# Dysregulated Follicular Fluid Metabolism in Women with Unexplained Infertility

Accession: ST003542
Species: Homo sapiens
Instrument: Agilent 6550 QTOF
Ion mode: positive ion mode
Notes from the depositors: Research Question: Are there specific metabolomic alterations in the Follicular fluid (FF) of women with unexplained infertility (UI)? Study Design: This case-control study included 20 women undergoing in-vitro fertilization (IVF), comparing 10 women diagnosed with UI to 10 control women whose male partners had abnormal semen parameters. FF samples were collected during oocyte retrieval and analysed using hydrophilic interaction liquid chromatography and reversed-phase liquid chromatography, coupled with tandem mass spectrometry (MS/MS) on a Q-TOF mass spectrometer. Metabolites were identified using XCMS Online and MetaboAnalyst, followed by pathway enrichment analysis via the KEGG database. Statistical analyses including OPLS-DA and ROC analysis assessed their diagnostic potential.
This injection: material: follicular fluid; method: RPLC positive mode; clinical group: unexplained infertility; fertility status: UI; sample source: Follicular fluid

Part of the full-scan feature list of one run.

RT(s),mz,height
689,630.5496,1.5e3
693,862.6254,5.2e3
693,698.6256,4.5e3
693,866.5363,3.9e3
693,439.3750,3.8e3
693,888.7075,3.5e3
693,832.6887,3.4e3
695,872.6478,7.0e3
695,864.6404,6.6e3
695,866.6561,4.5e3
695,724.6297,3.4e3
698,960.8144,7.4e3
698,536.4335,6.4e3
698,609.2758,5.2e3
698,956.7863,4.9e3
698,628.5853,4.8e3
698,638.6501,4.0e3
698,682.3581,3.4e3
701,884.8347,6.8e3
701,830.7149,5.8e3
701,909.8385,5.7e3
701,893.6171,5.6e3
701,467.4061,5.1e3
701,715.6163,4.6e3
701,962.8252,3.8e3
701,604.5987,3.3e3
704,535.4682,7.5e3
704,305.2453,7.0e3
704,868.8344,6.9e3
704,630.6129,6.7e3
704,669.5536,6.4e3
704,381.3488,6.2e3
704,632.6286,5.5e3
704,547.4679,5.4e3
704,365.3175,4.8e3
704,535.5382,4.7e3
704,887.8524,4.5e3
704,563.5699,4.3e3
704,936.8600,3.8e3
707,133.1004,7.2e3
707,109.1006,6.8e3
707,285.2555,6.7e3
707,552.6039,6.6e3
707,201.1626,6.2e3
707,159.1158,5.9e3
707,920.7647,5.6e3
707,900.6813,5.5e3
707,128.0613,5.4e3
707,972.7893,4.9e3
707,395.3631,4.5e3
707,131.0845,4.3e3
707,121.1005,4.3e3
710,217.1936,7.1e3
710,974.8077,7.0e3
710,563.4995,5.8e3
710,938.8093,5.7e3
710,145.1002,5.3e3
710,247.2408,5.2e3
710,299.2709,5.0e3
710,107.0845,4.5e3
710,271.2402,4.5e3
710,401.3748,4.3e3
710,409.3791,3.8e3
710,737.6902,3.8e3
713,219.2094,5.9e3
713,117.0692,5.8e3
713,245.2249,5.1e3
713,163.1470,5.1e3
713,301.2872,3.8e3
718,978.8357,7.7e3
718,383.3631,5.5e3
718,397.3790,5.2e3
720,980.8539,5.5e3
720,263.0798,4.9e3
720,308.2926,4.4e3
720,895.6287,4.2e3
720,235.1674,3.8e3
724,946.8690,7.7e3
724,760.8219,6.0e3
724,687.5464,3.8e3
724,439.3757,2.7e3
729,664.7280,7.0e3
729,974.9029,6.4e3
729,415.2090,6.2e3
729,327.2988,2.8e3
729,179.1053,2.6e3
732,336.3236,7.3e3
732,430.3777,4.8e3
732,355.2816,4.0e3
732,312.1582,4.0e3
732,232.0740,3.9e3
732,303.3034,3.8e3
732,427.3872,2.9e3
732,163.0377,2.9e3
732,475.2934,2.6e3
735,284.2929,7.6e3
735,366.3701,6.8e3
735,992.9487,6.4e3
735,121.0287,5.7e3
735,256.2615,4.9e3
